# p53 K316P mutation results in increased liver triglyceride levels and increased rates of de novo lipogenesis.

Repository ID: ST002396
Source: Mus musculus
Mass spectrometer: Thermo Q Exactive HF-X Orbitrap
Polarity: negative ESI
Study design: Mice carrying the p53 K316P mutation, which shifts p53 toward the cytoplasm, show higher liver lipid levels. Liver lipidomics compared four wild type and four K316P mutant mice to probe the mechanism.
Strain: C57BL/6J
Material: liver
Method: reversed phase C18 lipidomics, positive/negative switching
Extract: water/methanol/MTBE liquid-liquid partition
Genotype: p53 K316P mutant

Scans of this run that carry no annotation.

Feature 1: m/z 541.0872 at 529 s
strong (>30%): 213.0141 497.0970
medium (5-30%): 60.9991 61.0022 85.9186 91.0639 111.0089 195.0237 244.9161 458.7816 459.1868
weak (<5%): 122.1360

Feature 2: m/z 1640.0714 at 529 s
strong (>30%): 303.2319
medium (5-30%): 116.6484 128.6094 961.8582

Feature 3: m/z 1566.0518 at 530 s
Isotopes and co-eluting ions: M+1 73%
strong (>30%): 277.2173 279.2328
medium (5-30%): 135.0273 149.9610 227.2005 253.2172 302.1855 327.2309 487.3916 712.7975 736.4883 1033.5380

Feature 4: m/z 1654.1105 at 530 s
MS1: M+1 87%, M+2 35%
strong (>30%): 253.2158 279.2322 302.1874 303.2324 327.2343 712.4863
medium (5-30%): 171.5164 202.2727 208.1266 353.6158 764.5305 814.5325 833.0705

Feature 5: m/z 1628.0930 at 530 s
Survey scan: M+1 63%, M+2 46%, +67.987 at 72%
strong (>30%): 146.5845 232.2060 279.2321 298.4930 303.2328 327.2331 362.2427 465.4459 711.0983
medium (5-30%): 119.8607 142.0788 174.3831

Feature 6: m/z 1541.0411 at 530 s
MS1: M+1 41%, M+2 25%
strong (>30%): 253.2176 283.2435 327.2327 373.3092 711.1555
medium (5-30%): 279.2328 402.3921

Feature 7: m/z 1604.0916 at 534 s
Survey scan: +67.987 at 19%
strong (>30%): 253.2173 303.2327 764.5259
medium (5-30%): 224.0689 302.1935 478.2958
weak (<5%): 143.7499 278.9710 279.0235 333.7023 335.0222 642.3042 703.1154 1497.5242

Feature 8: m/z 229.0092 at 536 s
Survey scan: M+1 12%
strong (>30%): 229.0091

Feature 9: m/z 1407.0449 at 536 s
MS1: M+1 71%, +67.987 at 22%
strong (>30%): 214.7817 214.8076 253.2156 303.2336 627.5010
medium (5-30%): 104.0406 192.1503 212.1700 253.2422 463.2229 754.8273 764.5242 1193.2002 1382.1934

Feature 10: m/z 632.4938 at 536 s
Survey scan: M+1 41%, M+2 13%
strong (>30%): 214.7855 364.2520 632.4933
medium (5-30%): 60.9942 80.9638 145.9969 300.3276 315.2364 317.7821 406.2627 407.7559 410.8855

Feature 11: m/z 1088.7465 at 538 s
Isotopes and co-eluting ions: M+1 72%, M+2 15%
strong (>30%): 143.1177 155.0815 186.1242 197.1289 256.2043 703.2584 893.6171 1088.7474
medium (5-30%): 98.9809 101.0710 141.0958 183.1123 248.0077 336.0550 392.2574

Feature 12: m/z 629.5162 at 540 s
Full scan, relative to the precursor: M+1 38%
strong (>30%): 629.5164
medium (5-30%): 60.9929 60.9960 267.3188 302.2380 408.9279 442.3055

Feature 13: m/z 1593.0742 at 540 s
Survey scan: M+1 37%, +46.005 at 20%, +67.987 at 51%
strong (>30%): 279.2328 327.2339
medium (5-30%): 140.0116 173.5827 226.5310 280.2369 283.2443 328.2353 337.8126 613.8735 712.2453 712.3587 786.5083

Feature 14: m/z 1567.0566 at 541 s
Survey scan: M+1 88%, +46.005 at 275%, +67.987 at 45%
strong (>30%): 253.2169 279.2339 283.2417 327.2325 712.4619
medium (5-30%): 205.8551 893.0803 900.4033

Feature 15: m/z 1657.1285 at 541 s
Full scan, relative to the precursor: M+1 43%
strong (>30%): 279.2328 303.2327
medium (5-30%): 168.0420 224.0678 259.2432 280.2369 302.1848 304.2362 504.3138 712.5819 790.5437 791.5421
weak (<5%): 114.2189 146.1847 179.1395 280.6717 474.1702 806.9311

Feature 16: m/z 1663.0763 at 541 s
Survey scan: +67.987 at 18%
strong (>30%): 241.0122 255.2329 303.2344 857.5184
medium (5-30%): 126.8867 143.7113 152.9956 223.0014 297.0377 302.1890 391.2278 500.8372 538.1697 544.5717 553.2800 711.9783

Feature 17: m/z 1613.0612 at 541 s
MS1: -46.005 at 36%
strong (>30%): 152.9950 255.2328 857.5175
medium (5-30%): 223.0013 237.8167 241.0122 245.8844 256.2374 302.1884 303.2330 391.2259 392.2308 409.2368 519.6210 691.9310 711.9980 719.4653 720.4647

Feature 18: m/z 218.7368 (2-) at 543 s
strong (>30%): 60.9985 132.9898 170.9868 178.9912 198.9803 198.9996
medium (5-30%): 60.4373 60.5137 61.0017 70.6279 72.7131 75.2605 102.2429 154.9913 190.9913

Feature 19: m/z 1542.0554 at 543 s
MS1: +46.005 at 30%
strong (>30%): 279.2326 283.2445 327.2336
medium (5-30%): 116.2132 140.0105 202.6752 207.1847 217.8592 302.2442 303.2331 323.5164 633.8879 711.0600 786.5042 1324.9631

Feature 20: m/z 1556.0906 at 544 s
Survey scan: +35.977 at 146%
strong (>30%): 253.2177 279.2335
medium (5-30%): 279.2675 740.5238
weak (<5%): 168.0428 224.0689 253.1911 301.2171 441.4545 713.3522

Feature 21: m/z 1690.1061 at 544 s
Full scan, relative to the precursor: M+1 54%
strong (>30%): 241.0115 281.2490 303.2340 883.5379 884.5385
medium (5-30%): 152.9950 181.1287 223.0011 255.2334 282.2523 302.1891 304.2370 323.0929 417.2400 579.2969 713.4844 1040.0936

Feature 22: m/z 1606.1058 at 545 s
strong (>30%): 253.2173 279.2328 303.2329
medium (5-30%): 740.5236 790.5403
weak (<5%): 224.0686 259.2443 504.3130

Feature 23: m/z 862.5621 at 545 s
strong (>30%): 61.0003 61.0031 74.0509 213.0140 420.4223 622.7168

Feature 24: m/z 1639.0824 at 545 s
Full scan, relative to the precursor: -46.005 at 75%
strong (>30%): 152.9956 241.0122 281.2484 303.2325 883.5364
medium (5-30%): 122.6199 147.3779 212.5411 223.0015 255.2324 259.2465 276.0928 297.0395 331.4644 417.2417 579.2952 713.1735 989.6398

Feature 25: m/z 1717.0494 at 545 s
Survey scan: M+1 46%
strong (>30%): 152.9953 241.0118 255.2339 302.2395 303.2324 857.5214 858.5203
medium (5-30%): 304.2390 331.2249 336.4772 713.1473 756.6058

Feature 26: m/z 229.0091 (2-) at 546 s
strong (>30%): 229.0091
weak (<5%): 230.0123

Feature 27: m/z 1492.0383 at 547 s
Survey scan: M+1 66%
strong (>30%): 253.2176 303.2330
medium (5-30%): 140.0110 259.2440 302.2375 736.4917
weak (<5%): 136.8875 184.9268 196.0362 237.1344 241.8131 450.2655 712.5377

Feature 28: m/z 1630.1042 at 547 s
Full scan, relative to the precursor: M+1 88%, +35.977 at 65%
strong (>30%): 255.2330 279.2330 301.2184 303.2327
medium (5-30%): 124.7086 239.9939 255.0437 255.6075 264.6711 302.1831 374.3882 687.2634 712.7080 764.5190 1286.1987

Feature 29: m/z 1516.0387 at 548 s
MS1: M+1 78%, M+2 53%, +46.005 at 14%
strong (>30%): 253.2177 303.2330
medium (5-30%): 140.0101 196.0361 255.2330 302.1863 450.2619 712.1420 724.9825 726.0931 736.4853 820.1939
weak (<5%): 123.3966 237.6695

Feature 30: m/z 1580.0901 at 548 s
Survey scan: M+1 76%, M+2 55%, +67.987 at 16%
strong (>30%): 253.2168 255.2332 279.2329 301.2171
medium (5-30%): 224.0698 257.2288 294.6006 480.3110 507.4699 521.7831 740.5250 764.5258 825.1763 1140.7635

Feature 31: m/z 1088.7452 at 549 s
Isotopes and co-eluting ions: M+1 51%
strong (>30%): 143.1178 155.0816 186.1243 197.1283 256.2022 298.1520 299.2091 444.3369 508.3492 509.9609 676.8133 786.7262 893.6320 1088.7396

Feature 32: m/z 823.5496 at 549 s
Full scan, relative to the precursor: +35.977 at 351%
strong (>30%): 281.2491 331.2644
medium (5-30%): 60.9906 60.9937 72.0340 189.1314 740.5504

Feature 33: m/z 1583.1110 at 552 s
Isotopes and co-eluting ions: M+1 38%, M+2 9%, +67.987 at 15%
strong (>30%): 279.2329
medium (5-30%): 253.2175 280.2364 766.5345 767.5451
weak (<5%): 168.0428 740.5220 741.5312

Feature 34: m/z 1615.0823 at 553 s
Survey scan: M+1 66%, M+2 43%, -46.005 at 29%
strong (>30%): 152.9947 241.0113 255.2328 279.2332 833.5183
medium (5-30%): 147.9382 174.5217 223.0019 238.5402 281.2483 391.2263 456.1226 456.8970 553.2776 859.5387

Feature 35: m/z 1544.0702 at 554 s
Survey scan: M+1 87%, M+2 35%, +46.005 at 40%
strong (>30%): 279.2328 303.2328
medium (5-30%): 140.0105 259.2430 279.1992 476.2744 762.5071
weak (<5%): 196.0376 255.2318 384.5030 754.3300

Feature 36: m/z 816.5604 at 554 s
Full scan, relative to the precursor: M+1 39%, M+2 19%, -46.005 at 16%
strong (>30%): 279.2339 303.2328 305.2485
medium (5-30%): 60.9951 78.9578 168.0422 459.8355 480.1231 482.5331

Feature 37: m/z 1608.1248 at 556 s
strong (>30%): 279.2333
medium (5-30%): 766.5424
weak (<5%): 504.3093

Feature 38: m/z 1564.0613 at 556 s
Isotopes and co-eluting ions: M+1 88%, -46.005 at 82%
strong (>30%): 152.9949 255.2329
medium (5-30%): 303.2328 391.2268 409.2365 439.2213 695.4683
weak (<5%): 117.8313 223.9977 241.6728 971.7720

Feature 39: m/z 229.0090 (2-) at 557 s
strong (>30%): 229.0090
weak (<5%): 230.0122

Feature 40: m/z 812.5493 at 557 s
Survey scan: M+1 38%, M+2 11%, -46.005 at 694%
strong (>30%): 241.2170 303.2331
medium (5-30%): 59.0578 60.9944 78.9579 106.9860 128.0628 155.8575 165.1344 305.2475 327.2346 385.2163

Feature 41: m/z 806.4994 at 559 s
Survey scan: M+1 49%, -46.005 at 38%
strong (>30%): 78.9581 152.9948 255.2330
medium (5-30%): 60.9936 214.0562 214.8025 245.2023 327.2391 391.2241 409.2359 435.7400 465.0551 590.3900 700.8686

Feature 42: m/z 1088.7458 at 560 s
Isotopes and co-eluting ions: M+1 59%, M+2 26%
strong (>30%): 143.1181 155.0818 186.1235 197.1290 256.2039 344.9463 1088.7521
medium (5-30%): 115.0137 172.1078 318.3245 463.4328 512.2887

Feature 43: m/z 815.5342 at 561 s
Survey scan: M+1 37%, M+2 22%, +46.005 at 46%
strong (>30%): 75.0075 255.2328
medium (5-30%): 60.9966 85.0283 99.0079 113.0229 269.9658 379.3437 428.3571 524.0186 703.5547 815.5311

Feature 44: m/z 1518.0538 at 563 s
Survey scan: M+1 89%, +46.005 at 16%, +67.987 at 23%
strong (>30%): 255.2328 279.2324 281.2485 301.2165 302.2356 303.2321
medium (5-30%): 110.9274 220.8690 253.2158 309.1672 397.1382 711.1271 736.4907 893.8898 1084.6761 1120.8367

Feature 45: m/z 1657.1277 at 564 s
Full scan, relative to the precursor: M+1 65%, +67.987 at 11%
strong (>30%): 255.2329 327.2331
medium (5-30%): 168.0427 256.2358 283.2433 302.2375 328.2356 480.3076 790.5401 791.5471
weak (<5%): 224.0694 229.1965 284.2466 481.3162

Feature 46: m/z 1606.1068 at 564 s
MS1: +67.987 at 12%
strong (>30%): 255.2332 277.2173 327.2339
medium (5-30%): 168.0424 224.0681 255.2623 279.2320 283.2443 480.3117 711.3577 740.5273 790.5418 1206.5496
weak (<5%): 337.8373 447.8348 942.2333 1105.6353 1116.3672

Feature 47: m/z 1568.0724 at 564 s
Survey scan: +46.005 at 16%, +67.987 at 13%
strong (>30%): 279.2341 281.2486 301.2168 303.2336
medium (5-30%): 113.4249 140.0109 196.0372 236.0384 255.2335 257.2285 302.2381 478.2907 711.3623 762.5042 882.8080 1540.2708

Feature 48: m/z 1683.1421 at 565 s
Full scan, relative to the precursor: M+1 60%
strong (>30%): 255.2330 281.2489 283.2436 327.2330
medium (5-30%): 168.0422 224.0689 229.1958 256.2356 282.2530 284.2469 302.2381 328.2368 480.3054 506.3232 790.5377 791.5386 816.5527 817.5553

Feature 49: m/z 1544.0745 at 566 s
strong (>30%): 279.2334
medium (5-30%): 738.5103

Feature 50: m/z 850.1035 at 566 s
strong (>30%): 255.2335 327.2324
medium (5-30%): 61.0039 180.1937 219.8443 283.2469 466.2530 639.8468 712.4617

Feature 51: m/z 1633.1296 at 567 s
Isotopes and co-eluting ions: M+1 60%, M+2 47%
strong (>30%): 255.2330 277.2180 279.2334 281.2485 327.2329
medium (5-30%): 168.0424 224.0704 229.1956 231.8931 265.4147 278.2198 280.2367 283.2449 328.2385 595.8699 766.5389 767.5406 790.5439

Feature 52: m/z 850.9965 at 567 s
strong (>30%): 255.2336 283.2423 327.2315
medium (5-30%): 59.0125 60.9914 60.9944 154.1740 168.0416 183.1566 256.2384 315.2009 329.3029 489.0445

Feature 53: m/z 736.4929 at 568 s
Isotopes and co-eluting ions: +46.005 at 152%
strong (>30%): 60.9963 255.2326 301.2185 303.2315
medium (5-30%): 58.9665 253.2164 732.2157

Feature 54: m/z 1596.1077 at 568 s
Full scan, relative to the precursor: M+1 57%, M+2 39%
strong (>30%): 255.2329 283.2430 327.2327
medium (5-30%): 168.0425 224.0681 229.1961 279.2325 280.2365 303.2351 304.2367 305.2493 480.3084 790.5397
weak (<5%): 241.2163 256.2351 306.2517 328.2371 703.0336

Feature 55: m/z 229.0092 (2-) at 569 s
strong (>30%): 229.0090
weak (<5%): 230.0122

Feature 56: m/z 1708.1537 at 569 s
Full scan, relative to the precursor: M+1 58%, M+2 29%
strong (>30%): 281.2491 283.2429 327.2321 816.5558
medium (5-30%): 137.0364 149.7182 168.0421 286.8888 375.9066 406.1497 506.3213 509.2820 713.3770 747.6476

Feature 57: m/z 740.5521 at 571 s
strong (>30%): 241.2168 277.2173 279.2327 280.2365 288.2925
medium (5-30%): 60.9935 78.9578 140.0112 152.9944 255.2326 281.2401
weak (<5%): 67.9728 641.3748 716.9402

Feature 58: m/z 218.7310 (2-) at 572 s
strong (>30%): 60.9960 122.8444 170.9871 178.9918 190.9913 198.9812 198.9995
medium (5-30%): 67.6872 117.7475 118.0513 144.2623 210.3136

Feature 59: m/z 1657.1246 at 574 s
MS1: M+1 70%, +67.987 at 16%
strong (>30%): 255.2327 327.2328
medium (5-30%): 168.0429 224.0696 256.2364 283.2437 309.7201 328.2366 336.5107 458.4955 480.3069 790.5437 791.5453 1352.4406
weak (<5%): 236.7940 367.3250 431.4175 821.8073

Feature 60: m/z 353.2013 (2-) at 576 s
strong (>30%): 96.9591 353.2009
weak (<5%): 61.0035 79.9562 122.9746 266.9860

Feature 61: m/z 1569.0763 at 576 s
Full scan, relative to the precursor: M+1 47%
strong (>30%): 255.2331 283.2438 327.2332
medium (5-30%): 140.0113 196.0376 256.2379 284.2465 328.2383 452.2806 762.5132 763.5112
weak (<5%): 181.4530 229.1966 260.3004 279.2337 303.2348 972.1333 1485.7159

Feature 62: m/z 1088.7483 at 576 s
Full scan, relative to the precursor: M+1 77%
strong (>30%): 143.1185 155.0818 186.1247 197.1295 256.2035 299.2051 302.2340 508.3522 800.1390 893.6181 1088.7455
medium (5-30%): 183.1130

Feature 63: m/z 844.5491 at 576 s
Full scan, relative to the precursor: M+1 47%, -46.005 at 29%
strong (>30%): 152.9953 283.2658
medium (5-30%): 59.0126 60.9946 77.9458 78.9578 283.2414 327.2326 384.0365 419.2570 507.8231

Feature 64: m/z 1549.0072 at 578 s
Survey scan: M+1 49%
strong (>30%): 255.2330 327.2329
medium (5-30%): 140.0109 196.0372 229.1958 256.2367 283.2425 284.2460 328.2363 452.2783 762.5060 763.5085
weak (<5%): 710.7512

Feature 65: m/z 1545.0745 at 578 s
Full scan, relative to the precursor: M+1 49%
strong (>30%): 255.2329 327.2330
medium (5-30%): 140.0109 196.0375 256.2361 283.2431 284.2475 328.2355 452.2773 762.5085 763.5128
weak (<5%): 229.1963 710.9141

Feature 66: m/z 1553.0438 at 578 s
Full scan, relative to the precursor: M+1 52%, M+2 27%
strong (>30%): 255.2334 281.2486 283.2425 327.2326
medium (5-30%): 140.0106 196.0379 229.1954 256.2368 282.2517 284.2459 328.2354 452.2763 478.2971 550.9116 762.5110 771.1381 788.5242 789.5287

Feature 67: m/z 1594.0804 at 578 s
strong (>30%): 255.2332 283.2432 327.2330
medium (5-30%): 140.0113 196.0377 229.1963 281.2478 302.1873 452.2767 762.5054
weak (<5%): 133.1452 168.2822 512.1041

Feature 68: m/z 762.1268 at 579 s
strong (>30%): 255.2331 327.2322
medium (5-30%): 140.0100 158.0515 196.0365 216.8007 216.8246 283.2435

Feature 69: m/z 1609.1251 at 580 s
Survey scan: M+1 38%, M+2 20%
strong (>30%): 255.2329 303.2329
medium (5-30%): 224.0694 256.2360 259.2436 304.2364 480.3099 766.5381 767.5440
weak (<5%): 168.0424 481.3109

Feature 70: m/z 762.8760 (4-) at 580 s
strong (>30%): 255.2329 283.2430 327.2331
medium (5-30%): 229.1960 256.2359 328.2348 452.2798 532.2606
weak (<5%): 282.7397 646.5545 713.2372 1067.0410 2397.0320 2444.4946

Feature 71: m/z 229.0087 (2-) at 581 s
strong (>30%): 229.0090
weak (<5%): 230.0122

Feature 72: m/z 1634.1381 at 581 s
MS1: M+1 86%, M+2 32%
strong (>30%): 255.2328 303.2330
medium (5-30%): 224.0694 259.2432 281.2485 329.2481 766.5399 792.5541
weak (<5%): 168.0423 480.3099

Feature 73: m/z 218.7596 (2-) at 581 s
strong (>30%): 51.3349 56.3696 60.6446 141.5597 170.9874 178.9924 197.9796 198.9818 199.0002

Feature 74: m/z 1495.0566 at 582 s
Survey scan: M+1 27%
strong (>30%): 255.2330 283.2433 327.2329
medium (5-30%): 140.0108 196.0378 255.2619 256.2374 277.2170 284.2451 302.1943 328.2379 452.2813 762.5048 763.5117
weak (<5%): 453.2849
